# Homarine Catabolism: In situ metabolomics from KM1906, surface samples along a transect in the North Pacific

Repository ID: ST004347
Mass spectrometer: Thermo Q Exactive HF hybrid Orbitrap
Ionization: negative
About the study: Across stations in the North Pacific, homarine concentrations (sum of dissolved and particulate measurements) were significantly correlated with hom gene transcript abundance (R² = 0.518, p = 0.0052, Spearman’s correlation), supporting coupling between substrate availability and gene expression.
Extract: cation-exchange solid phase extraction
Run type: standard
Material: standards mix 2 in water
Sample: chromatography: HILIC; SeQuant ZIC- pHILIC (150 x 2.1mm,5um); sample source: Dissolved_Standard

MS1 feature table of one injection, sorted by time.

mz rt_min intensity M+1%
170.027 12.09 6.2e4 -
139.937 12.11 4.1e5 -
326.961 12.11 1.7e5 -
258.921 12.11 9.8e4 -
299.025 12.11 7.5e4 -
113.060 12.11 6.0e4 -
580.047 12.12 3.1e5 -
162.955 12.12 1.4e5 -
96.008 12.12 1.3e5 -
214.970 12.12 6.4e4 -
161.008 12.12 5.9e4 -
192.988 12.14 1.9e5 -
217.072 12.14 7.1e4 -
134.972 12.14 6.9e4 -
189.113 12.14 6.3e4 -
61.001 12.15 2.2e5 -
105.045 12.15 1.9e5 -
120.056 12.15 1.9e5 -
278.529 12.15 1.8e5 -
118.040 12.15 1.8e5 -
157.051 12.15 1.8e5 -
122.035 12.15 1.5e5 -
269.249 12.15 1.0e5 -
270.932 12.15 6.8e4 -
134.046 12.17 1.2e5 -
61.017 12.17 8.4e4 -
138.937 12.17 5.9e4 -
163.062 12.18 1.5e5 -
65.013 12.18 1.4e5 -
136.051 12.18 1.4e5 -
93.008 12.18 8.6e4 -
273.884 12.18 8.3e4 -
111.055 12.18 7.6e4 -
111.019 12.18 6.7e4 -
228.871 12.20 9.2e4 -
148.112 12.20 6.8e4 -
96.976 12.21 3.7e5 -
148.032 12.21 1.3e5 -
227.019 12.21 1.2e5 -
290.985 12.21 8.9e4 -
144.110 12.21 8.7e4 -
123.974 12.21 7.2e4 -
272.884 12.23 2.7e5 -
138.940 12.23 1.6e5 -
107.043 12.23 9.4e4 -
196.903 12.23 6.7e4 -
117.041 12.26 1.5e5 -
336.899 12.27 1.3e5 -
227.021 12.27 1.3e5 -
269.249 12.27 9.4e4 -
170.001 12.27 8.0e4 -
111.936 12.29 1.9e5 -
178.993 12.29 1.2e5 -
145.013 12.29 9.1e4 -
94.029 12.29 6.8e4 -
212.017 12.31 1.2e5 -
116.691 12.31 9.6e4 -
117.347 12.31 9.4e4 -
147.066 12.31 6.5e4 -
169.992 12.32 3.7e5 -
459.136 12.32 9.9e4 -
203.869 12.32 8.6e4 -
135.035 12.32 6.0e4 -
189.979 12.34 2.3e5 -
113.023 12.34 8.9e4 -
141.937 12.35 1.4e5 -
229.972 12.35 1.1e5 -
168.996 12.35 8.5e4 -
191.019 12.37 3.4e5 -
268.916 12.37 2.2e5 -
182.996 12.37 1.3e5 -
243.197 12.37 5.7e4 -
224.878 12.38 3.2e5 -
136.947 12.38 2.7e5 -
179.055 12.38 1.8e5 -
221.066 12.38 1.8e5 -
342.956 12.38 1.7e5 -
150.970 12.38 1.5e5 -
174.946 12.38 1.3e5 -
398.956 12.38 1.2e5 -
175.024 12.38 1.2e5 -
212.132 12.38 1.2e5 -
152.986 12.38 1.0e5 -
201.149 12.38 7.2e4 -
324.946 12.40 4.2e5 -
510.114 12.40 2.6e5 -
82.029 12.40 2.1e5 -
61.017 12.40 1.5e5 -
162.067 12.40 9.1e4 -
107.043 12.40 7.6e4 -
199.097 12.40 5.7e4 -
628.057 12.41 2.4e5 -
228.957 12.41 1.2e5 -
402.923 12.41 1.2e5 -
195.906 12.43 2.3e5 -
226.875 12.43 1.4e5 -
420.934 12.43 1.3e5 -
228.871 12.43 9.3e4 -
144.110 12.43 8.6e4 -
650.039 12.43 8.2e4 -
448.005 12.43 6.2e4 -
127.039 12.43 5.7e4 -
172.007 12.45 9.1e4 -
228.028 12.45 7.2e4 -
104.006 12.45 6.6e4 -
177.040 12.46 3.5e5 -
138.941 12.46 1.4e5 -
217.108 12.46 8.6e4 -
160.024 12.46 8.2e4 -
205.035 12.46 6.1e4 -
116.933 12.48 3.8e5 -
563.126 12.48 1.9e5 -
529.050 12.48 9.5e4 -
505.073 12.48 7.7e4 -
295.265 12.48 5.9e4 -
363.091 12.49 3.0e5 -
175.097 12.49 8.2e4 -
275.114 12.49 7.2e4 -
61.036 12.49 6.2e4 -
72.008 12.49 5.4e4 -
217.072 12.49 5.4e4 -
243.049 12.51 1.9e5 -
431.105 12.51 1.1e5 -
203.869 12.51 9.4e4 -
565.121 12.51 8.8e4 -
231.124 12.51 8.6e4 -
122.035 12.51 7.7e4 -
683.226 12.51 5.7e4 -
208.934 12.51 5.4e4 -
404.105 12.54 2.1e5 -
135.970 12.54 7.0e4 -
118.040 12.55 9.0e4 -
347.118 12.55 6.6e4 -
385.073 12.55 6.3e4 -
527.055 12.57 2.3e5 -
97.028 12.57 8.3e4 -
469.056 12.57 6.5e4 -
102.055 12.57 5.8e4 -
136.941 12.58 1.0e5 -
181.013 12.58 8.9e4 -
174.040 12.58 7.3e4 -
205.867 12.58 7.1e4 -
350.861 12.62 6.5e4 -
107.024 12.63 6.4e4 -
215.165 12.63 5.9e4 -
151.039 12.63 5.8e4 -
96.976 12.65 3.7e5 -
199.097 12.65 6.3e4 -
315.808 12.66 6.4e4 -
273.883 12.66 5.8e4 -
343.873 12.66 5.2e4 -
243.042 12.68 2.4e5 -
136.051 12.68 1.7e5 -
82.040 12.68 1.3e5 -
173.081 12.68 1.1e5 -
138.943 12.68 9.1e4 -
138.066 12.68 9.1e4 -
219.087 12.68 6.7e4 -
239.140 12.68 5.2e4 -
141.000 12.69 1.8e5 -
339.200 12.69 6.5e4 -
283.035 12.71 7.9e4 -
115.003 12.72 3.5e5 -
61.017 12.72 7.0e4 -
146.985 12.72 6.6e4 -
110.939 12.72 5.9e4 -
226.875 12.74 1.3e5 -
306.989 12.74 1.1e5 -
236.988 12.74 1.0e5 -
128.034 12.74 6.7e4 -
242.176 12.74 5.7e4 -
384.967 12.75 8.6e4 -
243.197 12.75 6.2e4 -
175.097 12.77 6.4e4 -
199.007 12.77 5.4e4 -
291.109 12.79 3.0e5 -
152.985 12.79 1.1e5 -
212.132 12.79 1.1e5 -
261.027 12.79 6.7e4 -
337.000 12.80 1.1e5 -
271.228 12.80 1.0e5 -
190.972 12.80 6.0e4 -
211.912 12.80 5.3e4 -
74.024 12.82 5.2e4 -
292.112 12.83 6.6e4 -
163.024 12.85 1.8e5 -
134.017 12.85 1.6e5 -
358.061 12.85 8.6e4 -
161.008 12.85 8.4e4 -
313.811 12.85 8.1e4 -
189.040 12.85 7.9e4 -
200.173 12.85 6.5e4 -
217.072 12.85 6.1e4 -
215.165 12.85 6.0e4 -
91.029 12.86 3.5e5 -
132.056 12.86 3.5e5 -
145.051 12.86 3.3e5 -
92.024 12.86 2.3e5 -
148.051 12.86 2.3e5 -
65.013 12.86 2.1e5 -
136.051 12.86 2.0e5 -
131.035 12.86 2.0e5 -
118.040 12.86 1.5e5 -
186.078 12.86 1.4e5 -
133.051 12.86 9.6e4 -
162.067 12.86 8.3e4 -
220.983 12.86 7.1e4 -
93.008 12.86 6.9e4 -
125.035 12.86 6.7e4 -
65.997 12.86 6.2e4 -
137.035 12.86 5.7e4 -
340.050 12.88 9.0e4 -
227.024 12.88 8.5e4 -
164.035 12.88 5.9e4 -
144.110 12.88 5.8e4 -
226.875 12.89 1.2e5 -
188.939 12.91 1.4e5 -
257.212 12.91 7.2e4 -
205.867 12.91 7.1e4 -
527.105 12.91 6.8e4 -
299.259 12.93 5.7e4 -
292.017 12.94 5.2e4 -
77.968 12.96 1.4e5 -
166.957 12.96 9.1e4 -
327.070 12.97 1.2e5 -
368.084 12.97 1.1e5 -
172.142 12.97 6.5e4 -
100.985 12.99 3.6e5 -
313.931 12.99 1.6e5 -
130.094 12.99 6.5e4 -
234.921 12.99 6.0e4 -
392.865 12.99 5.7e4 -
162.959 13.00 2.2e5 -
186.933 13.00 1.5e5 -
196.903 13.00 8.7e4 -
358.881 13.00 7.3e4 -
146.985 13.02 8.9e4 -
235.121 13.02 6.8e4 -
320.896 13.02 6.6e4 -
201.077 13.02 6.3e4 -
330.895 13.02 5.5e4 -
210.059 13.03 4.3e5 -
184.937 13.03 3.2e5 -
141.000 13.03 2.4e5 -
310.902 13.03 2.3e5 -
212.018 13.03 1.4e5 -
211.278 13.03 1.3e5 -
112.998 13.03 9.5e4 -
290.903 13.03 8.3e4 -
311.902 13.03 7.3e4 -
122.024 13.03 6.4e4 -
206.163 13.03 5.5e4 -
235.953 13.05 2.5e5 -
155.946 13.05 1.7e5 -
233.924 13.05 1.4e5 -
134.972 13.05 1.0e5 -
93.019 13.05 1.0e5 -
243.197 13.05 8.8e4 -
294.904 13.05 7.7e4 -
201.149 13.05 6.3e4 -
126.904 13.05 5.6e4 -
94.029 13.05 5.5e4 -
174.954 13.07 2.9e5 -
350.861 13.07 9.4e4 -
96.976 13.08 4.2e5 -
92.049 13.08 2.6e5 -
292.892 13.08 1.4e5 -
116.034 13.08 9.3e4 -
156.954 13.08 8.5e4 -
173.957 13.10 3.6e5 20
156.943 13.10 1.2e5 -
171.102 13.10 8.3e4 -
201.113 13.10 6.8e4 -
194.939 13.11 1.9e5 -
125.899 13.11 1.5e5 -
144.975 13.11 9.8e4 -
212.958 13.11 7.1e4 -
398.873 13.11 5.6e4 -
224.930 13.13 1.2e5 -
298.914 13.13 1.2e5 -
99.925 13.13 7.0e4 -
185.118 13.13 5.6e4 -
228.932 13.14 1.6e5 -
215.165 13.14 7.5e4 -
124.051 13.14 7.1e4 -
299.259 13.14 6.9e4 -
203.129 13.14 6.1e4 -
336.899 13.16 1.7e5 -
114.019 13.16 1.6e5 -
65.997 13.16 1.2e5 -
107.043 13.16 1.1e5 -
293.176 13.16 9.3e4 -
111.055 13.16 9.2e4 -
288.950 13.17 9.4e4 -
138.066 13.17 8.6e4 -
217.108 13.17 8.2e4 -
137.035 13.17 6.1e4 -
148.112 13.19 1.0e5 -
198.078 13.19 7.8e4 -
283.638 13.19 7.2e4 -
92.024 13.21 2.4e5 -
136.051 13.21 2.3e5 -
65.013 13.21 2.2e5 -
68.013 13.21 2.1e5 -
163.062 13.21 1.7e5 -
122.035 13.21 1.6e5 -
110.035 13.21 1.5e5 -
147.066 13.21 1.1e5 -
162.066 13.21 9.5e4 -
108.019 13.21 8.0e4 -
116.079 13.21 6.5e4 -
132.056 13.22 3.8e5 -
91.029 13.22 2.9e5 -
567.053 13.22 2.3e5 -
232.895 13.22 2.3e5 -
609.012 13.22 1.8e5 -
150.066 13.22 1.7e5 -
120.056 13.22 1.6e5 -
130.040 13.22 1.3e5 -
107.024 13.22 1.2e5 -
111.019 13.22 1.1e5 -
186.078 13.22 9.6e4 -
133.051 13.22 9.0e4 -
211.912 13.22 6.6e4 -
283.630 13.22 6.4e4 -
177.077 13.22 6.0e4 -
72.008 13.22 5.5e4 -
241.012 13.24 6.6e4 -
115.003 13.25 2.4e5 -
141.000 13.25 2.2e5 -
106.980 13.25 1.3e5 -
173.045 13.25 6.8e4 -
295.265 13.25 6.7e4 -
587.031 13.27 4.0e5 28
230.897 13.27 2.2e5 -
226.875 13.27 1.0e5 -
135.970 13.27 7.9e4 -
158.016 13.27 7.7e4 -
243.197 13.28 8.2e4 -
95.024 13.30 1.8e5 -
134.035 13.30 1.7e5 -
102.063 13.30 7.0e4 -
99.019 13.30 6.4e4 -
250.919 13.30 6.2e4 -
110.984 13.31 6.8e4 -
227.057 13.33 1.1e5 -
205.867 13.33 6.2e4 -
116.922 13.34 1.5e5 -
113.060 13.34 6.9e4 -
269.249 13.36 9.7e4 -
152.974 13.36 9.4e4 -
189.943 13.36 8.7e4 -
313.811 13.36 7.3e4 -
187.946 13.37 2.5e5 -
190.948 13.37 1.4e5 -
396.884 13.39 1.5e5 -
122.975 13.39 9.2e4 -
339.200 13.39 6.7e4 -
165.041 13.39 6.3e4 -
527.957 13.40 1.2e5 -
398.881 13.40 1.0e5 -
237.124 13.40 7.7e4 -
199.097 13.40 7.1e4 -
123.959 13.40 6.7e4 -
121.051 13.42 2.0e5 -
61.017 13.42 1.8e5 -
248.922 13.42 1.4e5 -
227.026 13.42 1.2e5 -
159.066 13.42 1.2e5 -
506.992 13.42 1.1e5 -
128.972 13.42 1.1e5 -
132.056 13.44 4.3e5 -
91.029 13.44 4.0e5 -
163.062 13.44 2.2e5 -
92.024 13.44 2.2e5 -
98.024 13.44 2.2e5 -
82.029 13.44 2.2e5 -
148.051 13.44 2.1e5 -
157.051 13.44 1.7e5 -
65.997 13.44 1.5e5 -
105.045 13.44 1.5e5 -
152.966 13.45 4.2e5 -
440.848 13.45 9.5e4 -
71.013 13.47 4.1e5 -
61.001 13.47 3.0e5 -
233.975 13.47 1.2e5 -
418.866 13.47 9.4e4 -
105.935 13.48 3.0e5 -
384.033 13.48 1.9e5 -
208.929 13.48 1.6e5 -
426.023 13.48 1.5e5 -
134.972 13.50 9.9e4 -
203.092 13.50 9.7e4 -
151.970 13.50 9.5e4 -
180.521 13.51 1.4e5 -
406.015 13.51 7.4e4 -
96.976 13.53 4.4e5 -
311.169 13.53 6.8e4 -
293.176 13.53 6.4e4 -
310.902 13.54 7.8e4 -
